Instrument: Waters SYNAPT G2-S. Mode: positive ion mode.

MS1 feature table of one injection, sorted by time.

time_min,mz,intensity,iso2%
11.01,921.742,5.1e2,-
11.01,1023.783,4.2e2,-
11.01,840.576,3.9e2,-
11.01,311.295,3.6e2,-
11.01,809.575,3.5e2,-
11.02,593.418,7.4e3,14
11.02,577.443,4.2e3,-
11.02,572.489,3.5e3,-
11.02,780.554,1.6e3,-
11.02,898.773,6.6e2,-
11.02,857.705,5.3e2,-
11.05,485.302,4.6e3,12
11.05,469.328,4.4e3,-
11.05,383.316,2.4e3,-
11.05,696.651,1.9e3,-
11.05,829.673,7.2e2,-
11.05,801.632,6.0e2,-
11.05,447.348,5.9e2,-
11.05,780.705,5.9e2,-
11.05,914.681,5.4e2,-
11.05,733.522,4.2e2,-
11.05,954.743,4.2e2,-
11.05,792.705,4.0e2,-
11.05,820.655,3.7e2,-
11.05,740.640,3.6e2,-
11.05,816.622,3.5e2,-
11.07,752.588,2.5e3,-
11.07,681.484,5.7e2,-
11.09,607.390,1.6e3,-
11.09,551.328,8.4e2,-
11.09,731.489,6.1e2,-
11.09,736.546,4.7e2,-
11.09,717.564,3.9e2,-
11.10,721.506,1.2e3,-
11.10,808.736,8.0e2,-
11.10,708.510,6.4e2,-
11.10,489.287,6.4e2,-
11.10,776.535,5.2e2,-
11.10,831.693,4.5e2,-
11.12,495.264,1.0e3,-
11.12,844.686,5.9e2,-
11.12,365.136,5.2e2,-
11.12,920.708,4.5e2,-
11.12,731.500,4.4e2,-
11.12,771.563,3.6e2,-
11.14,680.481,8.1e2,-
11.14,821.736,3.7e2,-
11.15,708.560,2.4e3,-
11.15,898.780,6.7e2,-
11.15,841.674,5.3e2,-
11.15,354.285,4.4e2,-
11.15,917.688,3.5e2,-
11.17,708.566,2.5e3,-
11.17,448.376,8.6e2,-
11.17,803.640,4.7e2,-
11.17,773.662,4.4e2,-
11.17,787.674,4.1e2,-
11.17,908.707,4.0e2,-
11.17,698.555,3.7e2,-
11.19,351.017,5.7e2,-
11.19,719.532,4.9e2,-
11.19,776.619,4.7e2,-
11.19,921.724,4.4e2,-
11.19,884.753,3.8e2,-
11.19,724.609,3.6e2,-
11.21,494.566,2.5e3,-
11.21,580.514,6.3e2,-
11.21,827.640,5.3e2,-
11.21,449.360,5.2e2,-
11.21,557.409,4.6e2,-
11.21,462.290,4.6e2,-
11.21,775.617,4.6e2,-
11.21,388.393,3.6e2,-
11.22,666.637,8.0e2,-
11.22,920.742,5.3e2,-
11.22,862.783,4.5e2,-
11.22,512.414,3.6e2,-
11.24,533.309,6.1e2,-
11.24,745.591,3.9e2,-
11.26,694.539,9.2e2,-
11.26,815.650,8.0e2,-
11.26,843.673,7.7e2,-
11.26,717.505,7.1e2,-
11.26,271.060,4.2e2,-
11.27,664.534,1.8e3,-
11.27,822.749,8.9e2,-
11.27,439.194,5.2e2,-
11.29,761.565,5.6e2,-
11.29,666.643,4.6e2,-
11.29,789.591,4.0e2,-
11.29,794.505,3.7e2,-
11.29,694.523,3.7e2,-
11.29,910.719,3.6e2,-
11.29,236.167,3.6e2,-
11.32,469.329,4.8e3,-
11.32,485.303,4.5e3,-
11.32,772.527,2.6e3,13
11.32,693.530,2.1e3,-
11.32,796.737,1.6e3,-
11.32,413.266,1.3e3,-
11.32,810.752,1.1e3,-
11.32,445.264,8.7e2,-
11.32,845.692,8.5e2,-
11.32,869.697,8.5e2,-
11.32,566.390,7.6e2,-
11.32,149.024,7.3e2,-
11.32,738.564,6.6e2,-
11.32,483.344,5.9e2,-
11.32,802.696,5.5e2,-
11.32,795.727,5.3e2,-
11.32,915.673,5.1e2,-
11.32,689.531,5.0e2,-
11.32,695.035,5.0e2,-
11.32,745.546,4.6e2,-
11.32,857.707,4.5e2,-
11.32,215.126,4.1e2,-
11.32,740.676,4.0e2,-
11.32,846.751,4.0e2,-
11.32,790.644,3.9e2,-
11.32,813.602,3.8e2,-
11.32,526.431,3.6e2,-
11.32,787.586,3.6e2,-
11.32,792.706,3.5e2,-
11.34,815.578,1.9e3,-
11.34,549.487,5.3e2,-
11.34,813.639,4.3e2,-
11.34,731.523,3.7e2,-
11.34,807.726,3.7e2,-
11.35,817.673,8.2e2,-
11.35,952.725,3.9e2,-
11.35,919.692,3.6e2,-
11.37,689.494,5.1e2,-
11.39,814.576,3.7e3,-
11.39,620.510,9.4e2,-
11.39,816.579,6.5e2,-
11.39,827.716,4.9e2,-
11.39,902.726,4.9e2,-
11.39,919.703,4.7e2,-
11.39,756.636,4.6e2,-
11.39,946.759,4.4e2,-
11.39,743.525,3.6e2,-
11.41,796.747,8.3e2,-
11.41,499.319,6.3e2,-
11.41,895.715,5.4e2,-
11.41,790.598,4.5e2,-
11.41,783.604,4.5e2,-
11.42,920.721,5.0e2,-
11.42,517.335,4.6e2,-
11.44,621.362,5.9e2,-
11.44,921.743,5.2e2,-
11.44,761.577,4.4e2,-
11.46,818.676,5.5e2,-
11.46,842.714,5.3e2,-
11.46,841.679,5.2e2,-
11.46,799.678,5.1e2,-
11.46,820.653,4.6e2,-
11.46,476.409,4.2e2,-
11.46,896.720,4.2e2,-
11.46,871.706,4.0e2,-
11.46,808.585,3.8e2,-
11.48,640.587,5.7e3,10
11.48,553.390,2.9e3,-
11.48,569.364,2.5e3,-
11.48,531.408,2.1e3,-
11.48,786.537,7.3e2,-
11.48,689.481,5.7e2,-
11.48,691.497,5.3e2,-
11.48,787.624,4.5e2,-
11.48,866.692,4.4e2,-
11.48,742.618,4.4e2,-
11.48,436.037,3.6e2,-
11.48,919.699,3.6e2,-
11.49,764.559,7.5e3,14
11.49,792.584,9.8e2,-
11.49,645.462,6.6e2,-
11.49,361.368,5.9e2,-
11.49,667.606,4.2e2,-
11.49,802.513,4.0e2,-
11.49,739.576,3.7e2,-
11.51,790.574,4.6e3,-
11.51,782.723,7.5e2,-
11.51,818.664,5.5e2,-
11.51,777.535,4.4e2,-
11.51,815.598,4.1e2,-
11.53,1035.747,4.2e3,-
11.53,1038.751,6.7e2,-
11.53,544.458,6.1e2,-
11.53,782.602,6.0e2,-
11.53,846.693,3.6e2,-
11.54,351.141,5.1e2,-
11.54,830.666,4.4e2,-
11.54,876.705,4.1e2,-
11.54,462.391,3.7e2,-
11.54,837.773,3.6e2,-
11.56,610.576,1.3e3,-
11.56,523.472,6.4e2,-
11.56,577.336,5.5e2,-
11.56,862.619,4.2e2,-
11.56,379.194,4.0e2,-
11.56,414.978,4.0e2,-
11.56,335.023,4.0e2,-
11.56,785.661,3.7e2,-
11.56,594.372,3.6e2,-
11.56,863.638,3.5e2,-
11.59,509.327,1.1e3,-
11.59,789.641,1.1e3,-
11.59,822.751,9.7e2,-
11.59,848.770,9.0e2,-
11.59,827.635,8.3e2,-
11.59,793.594,7.2e2,-
11.59,801.692,6.6e2,-
11.59,809.573,6.3e2,-
11.59,856.686,6.1e2,-
11.59,811.756,5.9e2,-
11.59,821.741,5.5e2,-
11.59,813.694,5.5e2,-
11.59,903.735,5.4e2,-
11.59,917.690,5.3e2,-
11.59,845.680,5.2e2,-
11.59,714.587,5.0e2,-
11.59,839.573,4.9e2,-
11.59,787.544,4.6e2,-
11.59,900.797,4.1e2,-
11.59,835.757,4.0e2,-
11.59,577.518,3.9e2,-
11.59,747.553,3.9e2,-
11.59,841.727,3.8e2,-
11.59,483.345,3.6e2,-
11.61,816.590,5.6e3,17
11.61,791.577,2.3e3,-
11.61,794.724,8.2e2,-
11.61,858.699,6.6e2,-
11.61,867.684,5.3e2,-
11.61,854.548,5.0e2,-
11.61,921.734,5.0e2,-
11.61,255.065,4.9e2,-
11.61,812.556,4.4e2,-
11.61,780.706,3.9e2,-
11.61,871.740,3.5e2,-
11.62,533.310,6.0e2,-
11.62,804.657,4.7e2,-
11.62,921.719,3.6e2,-
11.64,668.617,4.4e2,-
11.64,876.717,4.2e2,-
11.64,846.748,4.2e2,-
11.64,788.636,4.1e2,-
11.64,638.556,4.1e2,-
11.64,734.545,3.8e2,-
11.64,919.721,3.8e2,-
11.64,896.769,3.6e2,-
11.64,857.720,3.6e2,-
11.64,862.787,3.5e2,-
11.66,666.603,8.9e2,-
11.66,682.509,7.2e2,-
11.66,692.497,5.4e2,-
11.66,770.562,5.3e2,-
11.66,801.639,5.1e2,-
11.66,814.561,4.1e2,-
11.66,814.640,3.8e2,-
11.68,675.516,7.4e2,-
11.68,838.574,5.1e2,-
11.68,762.564,5.0e2,-
11.68,748.552,3.8e2,-
11.68,700.576,3.6e2,-
11.69,722.551,1.7e3,-
11.69,723.550,6.0e2,-
11.69,815.710,5.9e2,-
11.69,816.654,5.8e2,-
11.69,645.454,4.1e2,-
11.69,856.723,4.0e2,-
11.71,732.510,1.1e3,-
11.71,780.552,5.6e2,-
11.71,670.562,5.6e2,-
11.71,351.143,4.5e2,-
11.71,667.453,4.3e2,-
11.71,771.561,4.2e2,-
11.71,814.598,4.1e2,-
11.73,691.490,1.4e3,-
11.73,843.703,4.4e2,-
11.73,539.353,4.3e2,-
11.73,871.656,4.2e2,-
11.73,339.054,4.0e2,-
11.73,658.511,3.8e2,-
11.73,858.717,3.6e2,-
11.73,676.520,3.6e2,-
11.74,803.651,8.5e2,-
11.74,909.703,4.8e2,-
11.74,638.482,4.7e2,-
11.74,766.606,4.3e2,-
11.74,337.105,4.2e2,-
11.74,835.602,4.0e2,-
11.74,839.653,3.7e2,-
11.74,875.786,3.6e2,-
11.76,898.770,6.3e2,-
11.76,734.525,5.4e2,-
11.76,920.719,4.1e2,-
11.76,808.575,4.0e2,-
11.76,792.597,3.9e2,-
11.76,872.767,3.8e2,-
11.76,696.574,3.6e2,-
11.78,691.493,1.4e3,-
11.78,401.238,1.0e3,-
11.78,864.675,5.2e2,-
11.78,827.634,5.1e2,-
11.78,489.284,5.0e2,-
11.78,686.557,4.7e2,-
11.78,667.560,4.2e2,-
11.78,512.379,3.9e2,-
11.78,917.701,3.6e2,-
11.80,906.683,7.7e2,-
11.80,808.588,7.0e2,-
11.80,740.521,6.6e2,-
11.80,776.621,5.5e2,-
11.80,818.605,4.4e2,-
11.80,745.542,4.1e2,-
11.81,705.507,6.8e2,-
11.81,815.707,5.0e2,-
11.81,718.508,4.3e2,-
11.81,508.582,4.0e2,-
11.81,842.672,4.0e2,-
11.81,863.668,3.9e2,-
11.81,769.710,3.8e2,-
11.81,828.712,3.7e2,-
11.83,704.551,4.9e2,-
11.83,809.741,4.7e2,-
11.83,785.573,4.4e2,-
11.83,702.533,4.2e2,-
11.83,664.463,4.1e2,-
11.83,354.286,3.9e2,-
11.83,899.780,3.7e2,-
11.83,846.698,3.5e2,-
11.86,822.755,1.1e3,-
11.86,848.771,7.4e2,45
11.86,550.344,6.8e2,-
11.86,733.515,6.8e2,-
11.86,806.722,5.7e2,-
11.86,787.620,5.5e2,-
11.86,809.589,5.2e2,-
11.86,485.304,4.9e2,-
11.86,442.301,4.9e2,-
11.86,647.482,4.8e2,-
11.86,766.691,4.8e2,-
11.86,883.716,4.6e2,-
11.86,149.024,4.4e2,-
11.86,789.596,4.4e2,-
11.86,811.583,4.2e2,-
11.86,733.568,3.7e2,-
11.88,862.661,7.5e2,-
11.88,814.586,6.0e2,-
11.88,853.725,4.1e2,-
11.88,690.533,4.0e2,-
11.88,829.686,3.9e2,-
11.88,747.566,3.6e2,-
11.88,818.687,3.6e2,-
11.88,877.717,3.5e2,-
11.89,570.598,3.0e3,-
11.89,820.640,5.0e2,-
11.89,493.355,4.8e2,-
11.89,734.532,4.7e2,-
11.89,879.742,3.7e2,-
11.89,717.562,3.6e2,-
11.91,789.633,8.2e2,-
11.91,706.508,5.3e2,-
11.91,654.602,4.8e2,-
11.91,512.415,4.3e2,-
11.93,819.642,5.4e2,-
11.93,902.730,4.3e2,-
11.93,819.670,3.6e2,-
11.94,489.209,8.4e2,-
11.94,895.725,6.3e2,-
11.94,768.705,6.2e2,-
11.94,818.638,6.1e2,-
11.94,804.553,4.3e2,-
11.94,733.520,4.2e2,-
11.96,626.660,3.7e3,-
11.96,921.734,5.4e2,-
11.96,870.737,5.2e2,-
11.96,906.690,4.9e2,-
11.96,817.609,4.0e2,-
11.96,805.560,3.8e2,-
11.96,812.585,3.7e2,-
11.96,834.608,3.6e2,-
11.96,712.610,3.6e2,-
11.98,650.483,4.7e2,-
11.98,633.507,4.5e2,-
11.98,811.591,4.2e2,-
11.98,862.783,3.8e2,-
12.00,782.570,4.8e3,19
12.00,230.248,1.4e3,-
12.00,831.672,8.5e2,-
12.00,258.279,7.0e2,-
12.00,919.698,5.6e2,-
12.00,813.694,5.4e2,-
12.00,665.384,4.7e2,-
12.00,820.525,4.2e2,-
12.01,413.268,7.5e2,-
12.01,824.763,6.9e2,-
12.01,720.530,5.4e2,-
12.01,819.631,4.6e2,-
12.01,361.015,4.1e2,-
